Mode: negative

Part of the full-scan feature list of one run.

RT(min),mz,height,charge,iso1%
4.53,979.096,3.4e1,-,-
4.53,532.978,2.7e1,-,-
4.53,383.054,1.8e1,-,-
4.53,980.080,1.7e1,-,-
4.53,184.866,1.2e1,-,-
4.54,547.980,5.0e1,-,-
4.54,547.013,4.6e1,-,-
4.54,578.977,3.4e1,-,-
4.54,152.896,2.1e1,-,-
4.54,477.569,1.4e1,-,-
4.54,580.972,1.1e1,-,-
4.55,741.208,2.1e1,-,-
4.55,162.890,6.1e0,-,-
4.56,161.046,5.1e0,-,-
4.57,510.051,5.5e1,-,-
4.58,137.010,4.4e1,-,-
4.58,801.307,1.8e1,-,-
4.59,436.033,8.1e0,-,-
4.61,581.182,3.8e1,-,-
4.61,178.980,1.0e1,-,-
4.62,116.929,5.5e1,-,-
4.62,604.105,2.2e1,-,-
4.62,777.001,2.0e1,-,-
4.63,665.118,4.6e1,-,-
4.63,693.100,3.3e1,-,-
4.63,792.998,3.0e1,-,-
4.63,707.115,1.5e1,-,-
4.63,725.053,1.3e1,-,-
4.64,959.377,2.4e1,-,-
4.65,975.352,3.9e1,-,-
4.65,959.367,2.2e1,-,-
4.65,162.987,1.0e1,-,-
4.66,427.193,5.8e1,-,-
4.66,908.327,1.7e1,-,-
4.67,206.975,2.1e1,-,-
4.67,183.018,1.9e1,-,-
4.67,103.925,9.1e0,-,-
4.69,102.951,2.3e1,-,-
4.69,620.114,5.0e1,-,-
4.70,359.145,5.6e1,-,-
4.70,718.283,2.2e1,-,-
4.70,218.869,8.1e0,-,-
4.71,419.134,5.0e1,-,-
4.72,146.938,1.8e1,-,-
4.72,593.166,6.1e0,-,-
4.73,420.129,1.9e1,-,-
4.73,894.257,5.1e0,-,-
4.74,173.083,2.1e1,-,-
4.74,570.941,1.5e1,-,-
4.74,759.258,9.1e0,-,-
4.74,987.374,8.1e0,-,-
4.75,455.036,2.7e1,-,-
4.75,609.170,1.8e1,-,-
4.76,114.943,7.5e0,-,-
4.77,717.261,4.6e1,1,44
4.77,103.920,1.3e1,-,-
4.77,101.945,7.1e0,-,-
4.78,207.011,4.9e1,-,-
4.78,585.194,2.1e1,-,-
4.78,134.988,1.2e1,-,-
4.79,103.920,1.3e1,-,-
4.79,856.304,1.2e1,-,-
4.80,385.149,2.7e1,-,-
4.80,353.104,3.5e1,-,-
4.80,535.173,1.9e1,-,-
4.80,983.351,9.1e0,-,-
4.80,908.292,9.1e0,-,-
4.81,137.009,6.1e1,-,-
4.81,342.124,5.1e1,-,-
4.81,527.118,1.1e1,-,-
4.82,559.042,2.2e1,-,-
4.83,102.950,3.1e1,-,-
4.83,591.165,1.6e1,-,-
4.83,575.111,1.2e1,-,-
4.83,431.188,1.1e1,-,-
4.84,503.144,1.0e1,-,-
4.85,650.163,4.2e1,-,-
4.85,206.973,1.8e1,-,-
4.85,666.158,1.4e1,-,-
4.86,446.040,2.1e1,-,-
4.88,199.098,1.4e1,-,-
4.88,492.108,6.1e0,-,-
4.89,456.997,3.2e1,-,-
4.89,832.996,2.8e1,-,-
4.90,437.002,4.5e1,-,-
4.90,800.111,3.5e1,-,-
4.90,1465.136,5.8e1,-,-
4.90,223.819,4.6e1,-,-
4.90,1807.187,4.3e1,1,126
4.90,1467.126,4.2e1,-,-
4.90,1469.114,3.0e1,-,-
4.91,764.041,5.3e1,-,-
4.91,1018.207,4.4e1,-,-
4.91,808.306,3.5e1,-,-
4.91,135.048,3.5e1,-,-
4.91,480.001,3.4e1,-,-
4.91,741.075,3.4e1,-,-
4.91,1128.062,3.0e1,1,83
4.91,1069.131,3.0e1,-,-
4.91,152.050,2.9e1,-,-
4.91,823.290,2.5e1,-,-
4.91,1412.237,2.3e1,-,-
4.91,115.922,2.2e1,-,-
4.91,193.013,2.0e1,-,-
4.91,707.121,1.2e1,-,-
4.92,1355.266,6.2e1,-,-
4.92,238.052,5.7e1,-,-
4.92,749.064,5.1e1,-,-
4.92,741.064,4.9e1,-,-
4.92,747.037,4.7e1,-,-
4.92,1094.101,4.5e1,-,-
4.92,1805.211,4.4e1,-,-
4.92,549.118,3.9e1,-,-
4.92,533.154,3.0e1,-,-
4.92,663.098,2.7e1,-,-
4.92,713.110,2.5e1,-,-
4.92,153.055,2.1e1,-,-
4.92,1110.105,2.1e1,-,-
4.93,446.120,4.3e1,-,-
4.93,579.144,2.9e1,-,-
4.93,777.068,2.8e1,-,-
4.93,206.092,2.3e1,-,-
4.93,1087.127,2.2e1,-,-
4.93,709.115,2.1e1,-,-
4.93,755.050,2.0e1,-,-
4.94,743.112,5.5e1,-,-
4.94,768.032,4.3e1,1,43
4.94,947.247,3.9e1,-,-
4.94,457.969,2.5e1,-,-
4.94,831.005,2.1e1,-,-
4.95,137.012,5.2e1,-,-
4.95,769.022,2.0e1,-,-
4.95,772.065,1.9e1,-,-
4.95,811.268,1.5e1,-,-
4.95,1155.086,1.4e1,-,-
4.96,395.009,5.8e1,-,-
4.96,477.066,1.8e1,-,-
4.96,137.010,4.9e1,-,-
4.96,379.032,1.5e1,-,-
4.96,824.306,1.2e1,-,-
4.97,766.030,2.3e1,-,-
4.97,1110.040,1.3e1,-,-
4.97,433.986,1.1e1,-,-
4.98,455.037,5.3e1,-,-
4.98,834.009,1.4e1,-,-
4.99,134.018,5.8e1,-,-
4.99,143.951,3.8e1,-,-
4.99,433.107,2.3e1,-,-
4.99,135.019,1.6e1,-,-
5.00,1125.046,6.0e1,1,97
5.00,728.054,5.7e1,-,-
5.00,392.989,4.9e1,-,-
5.00,748.056,4.5e1,-,-
5.00,785.981,3.4e1,-,-
5.00,777.056,2.8e1,-,-
5.00,712.139,2.3e1,-,-
5.00,393.998,2.2e1,-,-
5.00,830.985,2.2e1,-,-
5.00,203.938,1.3e1,-,-
5.01,187.941,4.3e1,-,-
5.01,463.939,3.7e1,-,-
5.01,231.932,3.5e1,-,-
5.01,719.069,3.4e1,-,-
5.01,116.006,2.6e1,-,-
5.01,489.937,1.9e1,-,-
5.01,554.925,1.4e1,-,-
5.01,349.012,3.1e1,-,-
5.01,537.323,1.2e1,-,-
5.01,151.044,1.2e1,-,-
5.01,366.002,9.8e0,-,-
5.05,823.297,1.8e1,-,-
5.05,875.973,1.1e1,-,-
5.06,807.287,2.3e1,-,-
5.07,753.211,4.2e1,-,-
5.07,618.106,2.9e1,-,-
5.07,447.093,1.9e1,-,-
5.07,615.200,1.6e1,-,-
5.07,923.268,8.5e0,-,-
5.07,100.934,7.4e0,-,-
5.07,347.172,1.1e1,-,-
5.08,134.988,9.1e0,-,-
5.08,979.321,6.1e0,-,-
5.10,617.264,2.1e1,-,-
5.10,695.117,1.9e1,-,-
5.10,342.112,8.1e0,-,-
5.10,913.340,6.1e0,-,-
5.11,753.205,2.8e1,-,-
5.11,763.247,2.0e1,-,-
5.11,112.983,5.1e0,-,-
5.12,102.951,1.8e1,-,-
5.13,532.078,2.6e1,-,-
5.13,612.117,1.1e1,-,-
5.14,409.185,6.1e1,-,-
5.14,731.043,5.6e1,1,38
5.15,470.200,5.3e1,-,-
5.15,611.095,3.6e1,-,-
5.15,206.975,1.5e1,-,-
5.15,925.320,8.1e0,-,-
5.15,203.081,4.3e0,-,-
5.16,315.142,1.7e1,-,-
